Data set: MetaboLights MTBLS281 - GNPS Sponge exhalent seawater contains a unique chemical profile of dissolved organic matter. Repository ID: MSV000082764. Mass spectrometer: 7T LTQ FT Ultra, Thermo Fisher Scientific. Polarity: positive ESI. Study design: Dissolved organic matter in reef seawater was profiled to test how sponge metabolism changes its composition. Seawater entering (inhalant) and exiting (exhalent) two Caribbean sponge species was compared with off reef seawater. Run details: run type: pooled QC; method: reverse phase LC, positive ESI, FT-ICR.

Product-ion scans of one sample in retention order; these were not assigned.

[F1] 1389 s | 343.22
175.0847 11
176.1851 5
211.0487 4
212.0376 4
288.1812 13
289.1617 23
307.1326 5
315.2962 4
324.2493 70
325.1691 100
326.1614 3

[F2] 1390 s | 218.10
126.1012 30
136.0257 11
158.0940 7
160.0461 10
161.0458 13
162.1489 19
167.9171 100
172.0159 16
175.0842 26
176.1236 31
176.9720 20
186.1076 55
188.0405 9
189.0658 60
190.1422 60
197.0501 7
199.1719 13
200.1220 100
201.0960 30
203.1326 19
206.9790 6
208.9650 12

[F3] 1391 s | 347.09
135.1446 9
147.1220 7
149.0984 6
161.0877 6
177.2180 7
191.1565 9
201.0952 10
202.0873 7
214.1357 7
219.1417 100
231.0504 5
286.2792 7
286.8531 5
288.2169 5
290.0113 6
300.9996 10
302.1320 11
303.2339 9
311.1825 7
328.1485 28
329.1108 77
329.9636 14

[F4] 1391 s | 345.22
174.9769 11
176.0881 6
212.9677 4
213.9927 3
217.0886 3
288.3401 8
289.2545 21
309.2326 3
326.1443 34
327.1861 100
328.0934 5

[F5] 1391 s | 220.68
149.9803 8
150.9233 5
157.0149 7
161.1879 21
161.8688 8
163.0162 7
164.0898 14
165.0620 7
174.2191 17
174.9680 27
176.1756 8
177.0200 17
178.1527 42
179.1019 38
185.1249 5
192.1085 24
193.1532 12
202.0560 78
203.0596 100
204.0504 31
205.0601 13
205.8668 6

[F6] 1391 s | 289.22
116.9199 5
145.0777 7
148.9311 5
159.1443 5
173.0582 6
185.1544 12
187.1834 25
189.1229 6
215.1515 6
216.1493 5
217.1958 4
227.1512 4
229.1521 6
231.2156 8
233.2065 15
245.1342 7
247.0742 6
252.9612 9
261.1448 9
262.2555 6
271.0992 100
272.1803 24

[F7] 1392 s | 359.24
184.9795 5
231.2397 6
255.1658 5
262.1662 7
270.7142 5
287.3073 5
288.0211 5
297.2376 6
299.1257 7
302.1512 5
303.3486 5
313.2945 17
314.3906 12
315.1830 10
316.3621 5
317.1851 5
324.1915 5
326.9562 14
340.1820 5
341.0782 100
342.1039 24
350.3243 5

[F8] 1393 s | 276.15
189.1311 9
191.9848 6
194.2463 5
195.9314 7
199.1809 7
202.2226 6
204.2123 7
206.1704 5
216.0778 9
217.1642 7
218.2571 5
230.0295 8
230.9100 6
232.1467 11
234.2018 13
235.0338 8
240.2169 9
241.0968 7
247.0958 9
248.1656 5
258.0899 100
259.1411 12

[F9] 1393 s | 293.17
148.9975 39
153.0061 5
167.0478 14
206.2206 3
220.2211 24
222.9471 4
231.1435 7
233.1775 5
235.1630 7
237.0892 13
246.0537 5
247.0024 12
247.9869 4
249.1337 14
250.1695 5
251.0395 8
256.9638 8
261.0765 12
265.0212 12
274.1459 3
275.1301 100
276.1808 11

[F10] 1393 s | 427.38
146.8141 5
219.2666 11
263.1939 4
269.1495 23
287.0357 11
299.0224 12
299.9445 8
301.1334 5
306.9683 4
339.2369 4
344.9836 15
346.9309 4
347.9325 4
355.3708 4
366.4166 4
372.1862 5
383.2758 12
391.1679 12
395.2437 4
409.0806 100
410.2129 46
411.0943 5

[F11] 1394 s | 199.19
72.0094 11
80.8856 26
81.9700 22
83.0134 35
94.9995 9
96.0127 11
97.0217 16
98.0260 14
111.1269 10
113.8615 14
115.0507 8
122.1480 9
127.9187 11
129.0767 13
139.0620 19
143.0017 11
157.0506 28
157.9858 8
171.1000 10
181.0432 100
182.1759 12
184.0612 12

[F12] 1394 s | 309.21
180.9459 6
188.0994 4
221.0499 37
231.0574 8
245.1792 5
249.2196 9
251.0352 5
253.1624 49
263.1083 16
265.1360 5
266.1874 7
267.2107 9
267.9721 4
273.0758 17
276.9695 39
279.0074 4
281.1903 8
290.2001 4
291.1495 100
292.1634 19

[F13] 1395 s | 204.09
121.9915 7
125.9486 70
137.9659 7
144.0631 6
148.1779 6
161.0483 3
161.9430 12
163.0297 7
168.0008 60
176.2010 10
185.9595 100
187.0552 11
189.0680 18

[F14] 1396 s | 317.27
170.9167 5
173.1495 3
189.1028 6
211.0433 7
243.2311 5
253.0588 9
257.1623 10
261.1922 3
271.1703 15
273.2881 6
275.2868 3
281.0954 15
285.1217 3
299.0622 100
300.2197 9

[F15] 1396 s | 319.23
195.0055 6
220.1225 5
238.0584 3
245.2974 4
247.0734 4
249.0878 4
259.1361 3
263.0904 3
273.0623 9
274.0298 8
275.0485 7
277.0710 8
278.1963 4
283.1129 10
289.2798 5
301.1302 100
302.1903 8

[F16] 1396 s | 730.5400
217.0707 9
342.2053 8
456.5250 10
534.0928 10
540.2278 16
542.0635 10
552.3267 11
567.4129 8
569.1790 8
575.5153 11
577.3664 17
587.3090 8
589.2018 8
623.1193 10
649.7981 17
684.3209 13
686.5224 19
692.9076 11
693.9895 22
698.1363 18
700.3411 9
712.3190 100

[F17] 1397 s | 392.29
148.9858 25
149.9220 25
167.0737 6
210.9185 7
261.7968 10
279.9120 8
281.8650 7
308.1964 7
310.1001 9
329.2205 6
330.2948 10
332.1130 15
334.1504 6
336.3619 16
346.2137 26
348.3057 13
349.0922 16
356.2892 13
360.2084 10
364.2565 8
374.1602 100
375.2696 27

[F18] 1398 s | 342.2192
175.0321 13
211.0542 6
288.2753 29
324.1746 100

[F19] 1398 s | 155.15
72.8899 100
108.8981 3
111.9058 3
112.9553 4
136.9753 9

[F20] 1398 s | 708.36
278.2269 14
285.2837 10
338.3605 7
357.0092 11
384.7671 17
461.2419 28
522.5573 23
528.2126 21
548.3373 41
550.2435 25
570.2852 9
587.5625 17
590.1185 5
608.0710 20
620.3683 10
650.3929 7
654.1685 11
664.2977 82
671.7624 14
673.4867 18
690.1759 100
691.1157 33

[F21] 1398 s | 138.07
55.9475 4
68.8898 19
84.0308 4
95.0842 7
95.9334 100
96.9090 75
110.0395 59
111.0094 5
120.0149 37
120.9572 40
129.0515 15

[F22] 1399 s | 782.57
361.2013 19
374.0474 28
385.3608 15
391.2038 16
414.2610 36
470.2204 53
526.1545 22
575.1602 48
678.4503 17
686.6197 19
690.2375 14
700.4264 49
701.0611 36
710.9183 16
736.4927 40
745.2473 24
746.4243 43
747.2543 23
749.9893 19
763.9168 100
765.0436 55
773.3401 36

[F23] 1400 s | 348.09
147.1439 4
148.1569 11
149.0912 5
174.0671 12
191.0817 4
202.0233 11
214.0931 10
219.1945 14
220.1296 100
221.1511 4
289.1069 6
290.2656 5
302.1050 11
303.0810 4
304.1461 4
305.3695 6
311.2954 4
320.2114 4
321.1197 4
329.1761 20
330.0786 40
331.0064 11

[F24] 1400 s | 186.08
112.0945 4
125.8650 19
126.9215 8
128.1451 4
130.0988 9
137.8816 6
140.0505 17
144.1445 24
144.8921 6
167.9358 100
168.8265 5
169.9775 3

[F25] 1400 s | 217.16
73.0038 9
80.9358 5
121.0843 4
123.1309 4
133.0402 5
144.9729 8
147.0463 8
157.1970 12
159.1877 6
160.9410 26
168.0499 4
174.0376 4
175.1160 52
176.0505 19
177.2280 5
181.0284 8
187.2044 7
188.0302 6
189.1391 100
199.0100 67
200.1441 16
202.0203 10

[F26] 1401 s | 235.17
163.0859 3
179.0751 100
193.0446 3
207.0580 6
217.0901 23
218.0535 5
235.1733 27

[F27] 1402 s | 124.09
82.8911 100
96.1205 3
96.8875 4
106.0590 4
106.9259 19

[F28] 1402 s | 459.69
271.1080 7
285.1103 6
331.2938 6
342.1873 5
347.2708 7
355.0268 5
359.1703 6
371.1045 9
391.1699 5
400.2410 5
404.9303 5
413.0735 5
414.7094 10
415.3746 9
417.3359 5
422.9824 15
423.9875 8
432.1612 5
441.1084 100
442.1279 47
443.3480 11
450.0818 6

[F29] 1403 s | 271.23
155.2041 3
197.0171 5
211.0198 6
212.1215 4
215.0347 5
217.0558 11
225.0906 9
226.1155 3
227.1573 3
229.0988 7
230.0497 3
235.1356 55
243.0894 9
253.0932 100
254.0827 6

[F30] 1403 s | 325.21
176.0947 6
198.1993 4
213.1019 4
240.2373 3
261.2134 4
265.0634 3
268.1171 24
269.1391 100
279.1743 4
280.1856 3
281.1924 9
283.2023 4
289.0924 7
293.1501 5
296.1198 6
307.1168 59
308.0635 4
311.2863 4

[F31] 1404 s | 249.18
137.0216 4
189.1341 5
193.0597 100
207.1560 4
219.9955 4
221.2016 6
231.0132 30
232.1498 4

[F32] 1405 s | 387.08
144.9989 12
146.9292 14
204.0956 11
259.1581 96
288.1270 9
296.1251 12
301.1885 7
302.1760 8
309.2736 8
314.1104 13
323.2560 8
325.2751 15
325.7830 11
328.0364 15
331.0015 12
340.3590 23
341.1818 20
343.1570 29
351.0364 16
355.0791 9
368.1732 45
369.1506 100

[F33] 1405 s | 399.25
199.0070 25
299.1429 100
353.2781 8
355.2915 4
363.2109 4
380.7191 7
381.2246 30
382.0979 7
389.7918 4

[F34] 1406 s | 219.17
133.1162 10
135.0586 18
145.0380 8
146.1830 6
147.0314 10
149.0309 19
150.9524 6
159.0157 10
160.0496 10
160.9981 22
163.0174 13
169.0520 7
173.1743 6
174.2274 7
175.0980 11
175.8814 11
177.0475 26
177.9721 17
191.0453 43
201.0915 67
202.0208 18
203.0760 100

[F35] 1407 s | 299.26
173.0867 4
198.9634 14
217.1779 3
221.1319 3
238.0794 3
239.1378 7
240.0160 4
241.1105 4
243.2216 5
253.0838 18
254.1548 7
255.2343 6
256.2233 7
257.1400 4
258.1834 3
263.1336 13
267.2581 8
270.1136 3
271.2568 10
272.2092 10
281.0565 100
282.1121 17

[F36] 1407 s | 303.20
188.9801 7
209.0971 3
215.2563 3
229.1101 5
243.0126 8
244.2385 5
257.1234 10
259.0670 4
267.2203 9
275.2754 8
284.6857 7
285.2051 100
286.1270 12

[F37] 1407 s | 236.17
136.0285 4
151.0845 5
163.1446 6
164.1633 3
166.0885 4
172.0104 3
175.9803 8
177.1414 4
178.0708 5
179.0958 31
179.9690 100
190.1715 11
193.1272 5
193.7959 7
195.1436 6
208.2150 9
215.2184 4
218.0677 84
219.0032 21

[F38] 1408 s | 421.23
146.9353 11
202.8421 7
221.0699 4
321.1307 100
363.1167 3
374.3009 4
385.1096 6
402.2929 6
403.0702 29
404.0800 4

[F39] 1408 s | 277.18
163.1559 4
176.9372 5
187.9594 4
200.8289 5
203.2377 6
204.1093 5
204.9397 4
207.0793 5
217.1859 10
218.0819 6
221.1540 57
231.1812 16
231.9550 7
233.1441 10
235.1223 34
236.1004 4
241.2162 9
245.1546 5
249.1750 10
259.0589 100
260.0650 22
277.1776 39

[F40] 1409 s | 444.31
300.2881 4
332.9621 6
342.1357 5
362.3925 4
365.1169 3
380.0582 4
382.3969 8
398.1282 3
399.0490 100
400.1588 7
401.3706 5
402.9781 3
409.3302 5
412.2678 3
426.1559 28
427.0915 33

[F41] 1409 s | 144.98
59.0338 8
74.0711 4
82.9605 5
84.9657 100
87.9578 10
89.0479 6
98.1184 8
98.9730 21
102.0718 17
102.9917 15
109.0408 12
116.0332 6
124.0033 4
126.9638 39
128.0257 15

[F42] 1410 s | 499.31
315.3723 8
338.1042 6
371.3148 11
381.4593 6
397.1780 10
399.1296 56
411.2177 5
413.3035 9
414.2944 9
429.0338 6
435.2865 6
436.9832 7
438.3718 14
455.3512 14
457.4604 7
462.4060 5
463.2433 18
467.2147 6
469.2213 7
481.1401 100
482.0893 12
489.8876 6

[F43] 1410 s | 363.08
217.0692 14
227.0208 5
230.1554 8
235.1180 18
253.0973 4
265.1439 4
273.8944 4
275.1401 6
276.1763 5
298.2799 6
303.2485 14
305.1991 5
316.1108 4
317.1022 15
318.1090 10
319.1808 11
327.1607 11
333.1655 4
335.3947 4
344.2160 33
345.1491 100
346.1089 12

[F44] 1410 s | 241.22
95.0615 3
108.8996 5
123.1058 3
125.1014 4
134.9691 4
143.0552 4
171.0482 3
191.1410 43
195.1607 6
199.0959 6
200.1098 4
204.9881 6
209.1303 100
211.1649 3
213.0674 7
223.0794 33
224.0682 9

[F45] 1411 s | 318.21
135.1380 4
202.0269 5
213.1121 5
216.1631 4
216.9719 5
220.0434 7
239.8522 4
246.2195 9
256.1645 7
258.1880 15
259.0158 20
272.0773 20
273.0807 14
274.0955 18
276.1740 7
282.3022 17
285.9379 11
290.3258 14
300.1388 100
301.1909 22
303.7902 6
309.0453 7

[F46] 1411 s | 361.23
233.2516 6
234.2871 7
249.0909 37
255.3152 7
277.2754 6
278.9142 8
297.2677 6
300.2072 8
301.0368 17
302.1974 10
303.2117 11
314.1098 5
315.2313 23
316.0378 10
317.3352 7
318.2024 8
325.0397 14
333.1919 9
342.1064 9
343.0176 100
344.0874 44
345.8900 9

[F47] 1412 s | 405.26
216.1611 4
241.1766 5
259.0856 4
284.0695 5
293.1111 47
317.1390 6
320.1332 5
331.0929 7
333.1948 15
345.1119 10
346.1469 7
349.1650 5
351.3607 5
358.9986 14
360.3430 7
361.8451 6
369.1095 19
374.2633 4
387.1165 100
388.2175 29
389.4688 5
396.6728 5

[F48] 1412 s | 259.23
146.0051 4
161.1160 4
172.9072 4
174.0598 5
191.0502 5
199.0196 11
200.1419 20
200.9583 12
202.2026 5
203.0781 9
213.1570 11
214.1439 4
215.0640 6
215.9791 5
217.0336 24
217.9365 11
223.1881 4
227.1776 4
231.2697 16
241.0448 100
241.9796 20
249.7216 5

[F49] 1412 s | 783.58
302.9473 11
333.0576 12
376.9988 9
393.0323 10
399.2696 21
472.5289 10
503.5060 8
584.9744 16
591.1141 7
593.0349 7
634.9494 15
646.5053 26
659.4509 7
682.9598 11
703.2128 6
715.3890 12
728.8563 17
740.6367 15
747.0512 8
765.0358 100
765.6465 16
766.2086 44

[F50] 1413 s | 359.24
189.1105 7
194.9291 4
232.2328 21
247.0691 6
268.8113 5
285.2001 4
299.2277 8
301.1337 9
302.3257 6
312.9567 7
314.2349 6
315.0312 12
322.2977 7
323.0105 7
324.2064 7
329.1577 6
330.2476 5
331.2601 5
340.3022 8
341.1685 100
342.2226 30
350.1934 4

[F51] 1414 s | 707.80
242.9136 9
271.0472 22
343.0624 26
360.3133 12
398.2009 10
416.4417 21
441.2995 12
462.1300 13
475.2199 22
490.1422 8
519.0663 14
523.9944 21
529.1652 17
530.9489 10
627.9229 10
628.4781 15
635.1604 19
645.3293 13
663.6570 15
671.2594 14
689.1885 100
690.0500 20

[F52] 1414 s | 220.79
133.0371 7
137.0674 8
150.1008 13
152.0616 7
159.1069 6
160.9208 16
161.9604 16
163.1310 7
164.0118 10
165.0178 42
174.1888 14
175.0999 22
176.1158 26
177.2142 16
177.9725 19
179.0524 27
189.0060 10
192.0404 23
202.0849 61
203.0059 100
204.1514 34
205.1606 9

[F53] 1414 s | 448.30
234.2005 7
239.1845 9
266.9527 8
297.0346 18
315.2311 29
353.2310 8
359.6671 21
360.2279 11
385.2066 7
386.3236 9
403.2345 19
404.4045 8
412.1780 26
413.2497 19
416.8520 16
419.2513 12
420.1844 8
427.1379 7
429.3287 7
430.3146 100
431.2257 50
439.2549 9

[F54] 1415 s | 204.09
125.8927 49
138.0326 10
148.0569 5
160.1248 3
162.1292 7
163.0313 5
168.0255 27
176.0201 8
186.0588 100
187.0027 6
189.0634 11

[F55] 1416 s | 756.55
343.1030 28
407.2266 37
448.2397 27
484.1346 36
535.3169 51
552.8203 34
594.9623 31
610.8931 37
614.1586 30
657.1605 32
665.3082 33
671.2001 30
676.1453 34
688.5993 28
694.7333 42
706.0316 29
710.3878 31
712.1881 32
712.9984 48
721.1115 41
738.0391 100
739.2702 76

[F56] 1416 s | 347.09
147.0535 6
161.1799 9
177.1162 7
191.1297 6
201.1882 12
202.0391 9
214.2532 11
219.1745 72
220.2768 12
264.2961 7
273.1894 7
287.1698 8
289.1195 8
291.2486 6
302.1202 9
303.1100 10
304.1207 6
311.1480 8
316.9693 5
319.0539 14
328.3064 16
329.0946 100

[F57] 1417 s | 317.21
149.0896 3
197.0915 4
201.1269 7
215.1820 6
229.2182 8
233.0761 3
239.1245 8
241.2457 3
243.0782 5
247.0585 4
253.2156 4
257.1924 23
271.1392 19
275.1618 18
281.1006 19
289.1511 8
299.1540 100
300.0729 4

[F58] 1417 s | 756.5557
333.1707 59
378.9216 15
401.4803 17
487.3822 20
548.0534 17
586.0049 15
594.3701 36
608.6460 15
629.0710 24
672.1404 21
676.8632 58
677.9598 20
713.1080 21
713.7288 35
721.3226 16
722.2107 35
724.9933 30
726.0433 28
734.1659 19
739.2177 100
740.3990 24
748.2715 48

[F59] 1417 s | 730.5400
380.0205 19
427.1808 13
444.0379 13
505.9126 22
529.1620 10
586.0331 13
589.8710 24
627.6351 19
632.4019 15
650.3698 13
659.8427 10
668.0894 9
672.1880 30
686.2888 58
687.2862 36
695.0325 9
701.7982 9
711.9147 49
712.4295 100
712.9551 36
713.4588 12
720.9531 13

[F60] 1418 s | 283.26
94.8672 7
135.0833 7
198.9823 8
200.9591 5
210.2368 6
213.2364 6
224.9994 8
227.1575 9
233.0783 6
237.1349 16
239.1644 12
239.9475 5
241.0604 10
242.0507 7
247.2639 13
248.3079 10
251.1665 16
255.1564 14
262.0920 6
265.1232 100
266.2112 20
267.8519 6

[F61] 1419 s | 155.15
72.9287 100
108.9719 4
113.0080 4
126.9463 3
133.9354 3
137.0193 13

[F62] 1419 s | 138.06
68.9583 5
94.9233 6
95.9317 100
110.0170 32
111.0795 12
120.0195 15
121.0657 28

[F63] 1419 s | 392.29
148.8455 45
150.0547 13
167.1162 6
191.2224 6
236.2603 7
261.0955 10
279.9825 9
301.3717 8
330.1855 11
333.3397 10
334.3672 11
346.2057 8
347.2230 11
348.3113 7
349.2238 6
351.3131 6
357.0565 9
360.2445 6
360.9619 8
370.8299 9
374.2166 100
375.1687 35
